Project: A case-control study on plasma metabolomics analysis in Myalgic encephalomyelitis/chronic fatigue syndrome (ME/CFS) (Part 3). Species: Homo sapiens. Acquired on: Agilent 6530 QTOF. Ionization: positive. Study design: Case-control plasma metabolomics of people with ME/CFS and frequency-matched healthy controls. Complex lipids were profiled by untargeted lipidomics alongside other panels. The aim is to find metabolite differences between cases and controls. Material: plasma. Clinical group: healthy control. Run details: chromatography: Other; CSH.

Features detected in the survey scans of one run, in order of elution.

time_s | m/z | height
621 | 967.845 | 4.4e3
621 | 138.128 | 3.0e3
621 | 254.822 | 2.7e3
621 | 981.867 | 5.2e3
621 | 196.866 | 2.4e3
622 | 413.265 | 6.3e3
622 | 991.918 | 3.4e3
622 | 242.227 | 2.5e3
622 | 704.630 | 2.4e3
622 | 1294.138 | 1.1e4
622 | 937.802 | 2.8e3
622 | 936.798 | 2.7e3
622 | 353.249 | 2.4e3
623 | 845.446 | 5.0e3
623 | 230.139 | 4.2e3
623 | 178.122 | 3.7e3
624 | 708.664 | 1.2e4
624 | 687.548 | 1.1e4
624 | 300.286 | 5.5e3
624 | 165.116 | 2.9e3
624 | 154.128 | 2.4e3
624 | 1020.933 | 8.6e3
624 | 243.211 | 5.3e3
624 | 961.700 | 2.5e3
624 | 167.152 | 2.4e3
624 | 1304.184 | 2.4e3
625 | 275.275 | 4.7e3
625 | 239.149 | 3.7e3
625 | 285.263 | 2.4e3
625 | 664.461 | 5.5e3
625 | 386.377 | 5.0e3
625 | 313.287 | 3.6e3
625 | 178.119 | 3.1e3
625 | 261.146 | 2.6e3
625 | 189.161 | 2.4e3
626 | 866.814 | 9.9e3
626 | 695.641 | 7.6e3
626 | 281.164 | 6.5e3
626 | 228.105 | 5.4e3
626 | 205.188 | 4.6e3
626 | 161.131 | 4.4e3
626 | 1021.923 | 3.8e3
626 | 885.676 | 3.4e3
626 | 136.068 | 3.3e3
626 | 259.241 | 3.2e3
626 | 233.222 | 2.9e3
626 | 801.695 | 2.8e3
626 | 938.808 | 2.5e3
626 | 372.360 | 1.1e4
626 | 393.290 | 7.8e3
626 | 188.054 | 7.2e3
626 | 911.686 | 6.5e3
626 | 913.687 | 4.4e3
626 | 383.328 | 3.0e3
626 | 689.549 | 2.8e3
626 | 419.313 | 2.7e3
626 | 147.113 | 2.6e3
626 | 243.125 | 2.6e3
626 | 175.143 | 2.4e3
626 | 936.827 | 2.4e3
626 | 151.096 | 2.4e3
627 | 206.089 | 1.1e4
627 | 663.454 | 9.8e3
627 | 869.699 | 6.2e3
627 | 847.462 | 4.7e3
627 | 257.228 | 3.7e3
627 | 203.178 | 2.5e3
627 | 298.272 | 3.3e3
628 | 912.683 | 4.1e3
628 | 350.251 | 3.6e3
628 | 283.263 | 3.0e3
628 | 300.146 | 8.7e3
628 | 1684.461 | 6.9e3
628 | 995.663 | 3.5e3
628 | 698.596 | 3.1e3
628 | 773.686 | 2.8e3
629 | 194.117 | 5.3e3
629 | 772.679 | 3.3e3
629 | 258.098 | 5.1e3
629 | 195.122 | 4.6e3
629 | 870.702 | 4.5e3
629 | 390.284 | 3.5e3
630 | 242.121 | 7.7e3
630 | 976.828 | 5.6e3
630 | 697.592 | 5.4e3
630 | 153.137 | 4.6e3
630 | 138.125 | 3.1e3
630 | 214.090 | 2.6e3
630 | 383.334 | 2.4e3
630 | 977.827 | 5.8e3
630 | 974.882 | 5.0e3
630 | 165.112 | 4.0e3
630 | 940.809 | 2.7e3
631 | 941.826 | 7.5e3
631 | 963.717 | 7.2e3
631 | 997.656 | 3.5e3
631 | 857.753 | 3.5e3
631 | 1055.617 | 3.1e3
631 | 997.910 | 3.0e3
631 | 1053.617 | 2.8e3
631 | 996.666 | 2.8e3
631 | 300.287 | 5.0e3
632 | 964.726 | 4.3e3
632 | 1055.608 | 3.0e3
632 | 178.120 | 2.4e3
633 | 924.016 | 2.7e3
633 | 921.731 | 7.5e3
634 | 912.800 | 1.1e4
634 | 1424.382 | 6.8e3
634 | 1020.895 | 4.1e3
634 | 955.786 | 2.9e3
634 | 1453.397 | 2.8e3
634 | 664.465 | 2.7e3
634 | 254.246 | 2.4e3
634 | 943.847 | 1.2e4
635 | 954.828 | 3.4e3
635 | 413.266 | 5.7e3
635 | 987.899 | 5.7e3
636 | 719.649 | 2.7e3
636 | 718.645 | 2.7e3
636 | 167.151 | 3.3e3
636 | 592.958 | 2.9e3
636 | 520.883 | 2.5e3
636 | 165.114 | 2.5e3
636 | 265.147 | 2.5e3
637 | 810.754 | 5.7e3
637 | 736.695 | 4.3e3
637 | 383.360 | 4.1e3
637 | 751.713 | 3.7e3
637 | 548.925 | 3.6e3
637 | 302.143 | 3.3e3
637 | 371.355 | 3.2e3
638 | 680.632 | 5.0e3
638 | 138.127 | 4.3e3
638 | 841.730 | 3.4e3
638 | 987.919 | 2.6e3
638 | 922.862 | 3.8e3
638 | 841.726 | 3.4e3
638 | 842.738 | 3.2e3
638 | 230.141 | 3.1e3
639 | 907.846 | 1.2e4
639 | 134.101 | 2.7e3
639 | 750.710 | 5.9e3
639 | 654.615 | 4.9e3
639 | 559.949 | 4.1e3
639 | 738.711 | 3.7e3
640 | 931.799 | 9.5e3
640 | 977.836 | 3.3e3
640 | 766.590 | 2.8e3
640 | 949.883 | 2.7e3
640 | 136.062 | 2.9e3
640 | 895.777 | 2.8e3
641 | 752.563 | 3.3e3
641 | 724.693 | 3.2e3
641 | 893.760 | 1.1e4
641 | 669.632 | 2.8e3
641 | 140.903 | 2.5e3
641 | 300.198 | 2.4e3
642 | 236.170 | 3.9e3
642 | 254.241 | 3.4e3
642 | 548.929 | 3.0e3
642 | 969.866 | 3.0e3
642 | 135.084 | 6.7e3
642 | 228.109 | 4.7e3
642 | 138.906 | 4.2e3
642 | 206.092 | 4.1e3
642 | 957.847 | 3.8e3
642 | 566.948 | 3.6e3
642 | 523.882 | 3.4e3
642 | 238.211 | 3.3e3
642 | 352.106 | 2.6e3
643 | 1023.917 | 5.5e3
643 | 153.137 | 4.8e3
643 | 258.098 | 2.7e3
643 | 1036.925 | 4.9e3
643 | 200.075 | 3.1e3
643 | 230.139 | 3.0e3
644 | 915.814 | 1.0e4
644 | 197.177 | 7.5e3
644 | 592.951 | 3.3e3
644 | 269.248 | 2.9e3
644 | 242.226 | 4.7e3
644 | 440.216 | 4.4e3
645 | 122.056 | 1.2e4
645 | 338.093 | 4.1e3
645 | 1022.909 | 6.9e3
645 | 267.253 | 6.1e3
645 | 338.090 | 3.2e3
645 | 126.106 | 2.9e3
645 | 136.067 | 2.5e3
646 | 532.902 | 5.2e3
646 | 256.820 | 3.7e3
646 | 778.742 | 3.0e3
646 | 397.384 | 3.0e3
646 | 453.228 | 8.1e3
646 | 694.652 | 5.7e3
647 | 968.860 | 6.6e3
647 | 765.579 | 4.9e3
647 | 199.174 | 3.5e3
647 | 551.929 | 3.4e3
